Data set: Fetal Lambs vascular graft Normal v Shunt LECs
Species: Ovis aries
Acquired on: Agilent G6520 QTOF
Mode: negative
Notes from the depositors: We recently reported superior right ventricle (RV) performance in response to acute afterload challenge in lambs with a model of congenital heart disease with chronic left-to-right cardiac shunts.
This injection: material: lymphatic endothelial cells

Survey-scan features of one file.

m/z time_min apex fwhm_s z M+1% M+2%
519.014 19.21 1.4e3 9 - - -
1033.985 19.21 9.2e2 250 - - -
469.983 19.21 8.4e2 11 - - -
311.172 19.21 8.1e2 31 - - -
439.034 19.23 1.1e3 8 - - -
463.977 19.23 9.3e2 11 - - -
275.020 19.23 8.3e2 12 - - -
280.234 19.23 8.2e2 40 - - -
436.052 19.25 1.2e3 10 - - -
449.001 19.25 1.1e3 13 - - -
408.008 19.25 8.9e2 8 - - -
346.053 19.26 1.1e3 9 - - -
525.978 19.26 1.1e3 11 - - -
581.973 19.26 1.0e3 9 - - -
406.863 19.26 9.4e2 14 - - -
412.832 19.28 1.5e3 17 - - -
498.875 19.28 9.0e2 65 - - -
253.026 19.28 8.5e2 9 - - -
377.993 19.28 8.4e2 16 - - -
166.022 19.30 1.6e3 7 - - -
265.148 19.31 1.2e3 19 - - -
198.956 19.31 8.4e2 20 - - -
352.852 19.33 1.3e3 16 - - -
398.857 19.33 1.1e3 12 - - -
265.036 19.33 1.0e3 34 - - -
429.244 19.33 9.2e2 69 - - -
291.199 19.33 8.5e2 30 - - -
434.879 19.33 8.4e2 21 - - -
250.020 19.33 8.0e2 18 - - -
218.925 19.35 8.6e2 5 - - -
473.847 19.35 8.2e2 31 - - -
174.958 19.38 1.2e3 9 - - -
161.005 19.38 8.6e2 54 - - -
264.036 19.38 8.1e2 16 - - -
434.868 19.40 9.1e2 7 - - -
319.229 19.40 8.8e2 46 - - -
186.981 19.40 8.3e2 10 - - -
254.902 19.41 1.4e3 16 - - -
265.146 19.43 1.0e3 18 - - -
227.199 19.43 9.0e2 7 - - -
395.865 19.45 9.7e2 27 - - -
390.250 19.45 8.9e2 33 - - -
176.931 19.46 8.6e2 9 - - -
426.834 19.46 8.4e2 38 - - -
254.900 19.48 1.5e3 9 - - -
438.855 19.48 1.5e3 116 - - -
276.947 19.48 1.4e3 49 - - -
138.940 19.48 8.6e2 24 - - -
170.833 19.50 1.1e3 85 - - -
476.839 19.50 1.1e3 21 - - -
233.043 19.50 8.2e2 14 - - -
410.856 19.53 1.2e3 18 - - -
176.043 19.53 9.4e2 9 - - -
199.169 19.55 9.6e2 56 - - -
172.830 19.55 8.9e2 69 - - -
436.860 19.56 1.5e3 70 - - -
184.982 19.58 1.1e3 20 - - -
280.943 19.58 8.3e2 9 - - -
194.933 19.60 1.6e3 8 - - -
352.853 19.61 1.5e3 15 - - -
424.837 19.61 1.0e3 26 - - -
201.113 19.61 8.3e2 75 - - -
282.251 19.63 1.5e3 136 - - -
434.870 19.65 1.0e3 9 - - -
305.221 19.65 9.6e2 20 - - -
264.036 19.65 9.4e2 11 - - -
176.927 19.65 9.3e2 22 - - -
243.967 19.65 8.0e2 34 - - -
252.904 19.66 1.2e3 46 - - -
209.005 19.66 9.8e2 51 - - -
286.911 19.66 9.2e2 24 - - -
440.857 19.68 1.1e3 37 - - -
414.846 19.70 1.3e3 14 - - -
443.255 19.71 1.1e3 19 - - -
396.216 19.71 8.4e2 34 - - -
201.024 19.76 1.5e3 192 - - -
414.857 19.76 1.4e3 15 - - -
407.278 19.76 1.0e3 7 1 28 -
227.202 19.76 9.8e2 19 - - -
473.265 19.76 8.6e2 29 - - -
249.151 19.78 8.3e2 8 - - -
278.945 19.80 1.3e3 51 - - -
325.182 19.80 9.3e2 19 - - -
265.149 19.80 8.0e2 20 - - -
440.859 19.81 1.2e3 24 - - -
378.987 19.81 1.1e3 12 - - -
338.898 19.81 1.0e3 15 - - -
284.269 19.81 8.3e2 23 - - -
256.896 19.83 1.3e3 14 - - -
186.973 19.83 1.2e3 14 - - -
274.880 19.83 1.0e3 50 - - -
203.016 19.83 8.3e2 17 - - -
807.989 19.85 1.2e3 72 - - -
192.886 19.86 1.2e3 7 - - -
256.237 19.86 1.1e3 28 - - -
256.900 19.86 1.1e3 20 - - -
422.849 19.86 8.1e2 15 - - -
358.872 19.86 8.0e2 23 - - -
436.862 19.88 1.6e3 57 - - -
276.944 19.88 1.5e3 16 - - -
223.023 19.88 1.4e3 57 - - -
434.867 19.88 1.1e3 22 - - -
311.168 19.88 1.0e3 32 - - -
456.831 19.91 1.6e3 50 - - -
275.017 19.93 9.5e2 24 - - -
196.880 19.95 1.3e3 40 - - -
222.027 19.95 1.1e3 25 - - -
227.200 19.95 9.3e2 36 - - -
251.018 19.95 8.8e2 63 - - -
252.904 19.96 1.3e3 18 - - -
422.842 19.96 8.5e2 6 - - -
415.543 19.96 8.3e2 10 - - -
278.942 19.98 1.4e3 33 - - -
223.023 19.98 1.3e3 26 - - -
852.080 19.98 1.3e3 11 - - -
728.150 19.98 1.1e3 12 1 48 -
382.551 19.98 9.6e2 6 - - -
370.873 19.98 9.2e2 11 - - -
673.062 19.98 8.8e2 11 - - -
407.548 19.98 8.6e2 9 - - -
512.010 19.98 8.5e2 12 - - -
846.073 20.00 1.4e3 9 1 34 -
336.029 20.00 1.1e3 10 - - -
597.972 20.00 9.4e2 9 - - -
511.517 20.01 1.1e3 12 1 50 -
850.077 20.01 1.0e3 6 1 35 -
265.033 20.01 8.8e2 18 - - -
115.076 20.01 8.4e2 62 - - -
440.865 20.03 1.5e3 17 - - -
511.512 20.03 1.2e3 9 1 43 -
362.050 20.03 9.4e2 16 - - -
792.100 20.03 8.7e2 13 - - -
171.138 20.05 1.4e3 60 - - -
305.218 20.05 8.8e2 14 - - -
395.549 20.05 8.0e2 9 - - -
436.856 20.06 1.3e3 8 - - -
161.003 20.06 8.8e2 12 - - -
485.978 20.06 8.7e2 12 - - -
291.198 20.06 8.4e2 34 - - -
378.991 20.08 1.5e3 24 - - -
498.875 20.08 9.0e2 11 - - -
520.995 20.08 8.0e2 6 - - -
443.251 20.10 8.8e2 14 - - -
578.814 20.11 1.1e3 47 - - -
798.090 20.11 8.0e2 11 1 46 -
265.147 20.13 9.7e2 21 - - -
388.051 20.15 1.1e3 10 - - -
256.896 20.15 1.1e3 20 - - -
1031.988 20.15 1.0e3 12 - - -
218.927 20.15 9.0e2 29 - - -
253.031 20.15 8.0e2 5 - - -
350.847 20.16 8.4e2 27 - - -
272.881 20.18 9.4e2 16 - - -
476.844 20.20 1.5e3 14 - - -
438.857 20.20 1.3e3 39 - - -
422.850 20.20 1.0e3 13 - - -
414.852 20.23 1.6e3 5 - - -
194.934 20.23 1.5e3 8 - - -
371.538 20.23 1.0e3 6 - - -
325.182 20.23 9.6e2 6 - - -
766.101 20.25 1.3e3 19 - - -
293.888 20.25 9.2e2 4 - - -
252.903 20.26 9.4e2 7 - - -
253.027 20.26 9.3e2 48 - - -
310.901 20.28 1.5e3 43 - - -
276.947 20.33 1.6e3 31 - - -
396.217 20.33 1.0e3 67 - - -
264.035 20.33 9.7e2 22 - - -
176.044 20.35 1.1e3 13 - - -
176.928 20.35 9.2e2 23 - - -
443.257 20.36 1.1e3 38 - - -
218.924 20.36 9.5e2 23 - - -
233.922 20.38 1.1e3 42 - - -
274.881 20.38 1.1e3 16 - - -
250.021 20.38 9.5e2 40 - - -
170.832 20.41 8.8e2 70 - - -
158.920 20.41 8.8e2 14 - - -
198.954 20.41 8.7e2 6 - - -
416.806 20.41 8.4e2 9 - - -
410.854 20.43 1.4e3 67 - - -
440.861 20.43 1.3e3 14 - - -
234.922 20.43 9.3e2 27 - - -
265.148 20.43 9.1e2 12 - - -
434.879 20.45 1.0e3 27 - - -
280.235 20.45 8.5e2 52 - - -
222.028 20.46 1.0e3 21 - - -
293.890 20.46 9.6e2 15 - - -
205.016 20.50 8.6e2 15 - - -
956.974 20.51 1.6e3 357 - - -
276.943 20.51 1.3e3 8 - - -
457.831 20.51 9.0e2 34 - - -
496.883 20.51 8.1e2 12 - - -
186.977 20.55 8.4e2 7 - - -
184.985 20.56 1.6e3 10 - - -
518.850 20.56 9.2e2 50 - - -
378.987 20.56 8.0e2 15 - - -
209.005 20.58 9.4e2 29 - - -
263.990 20.58 8.4e2 6 - - -
171.138 20.60 1.2e3 22 - - -
251.019 20.61 8.8e2 22 - - -
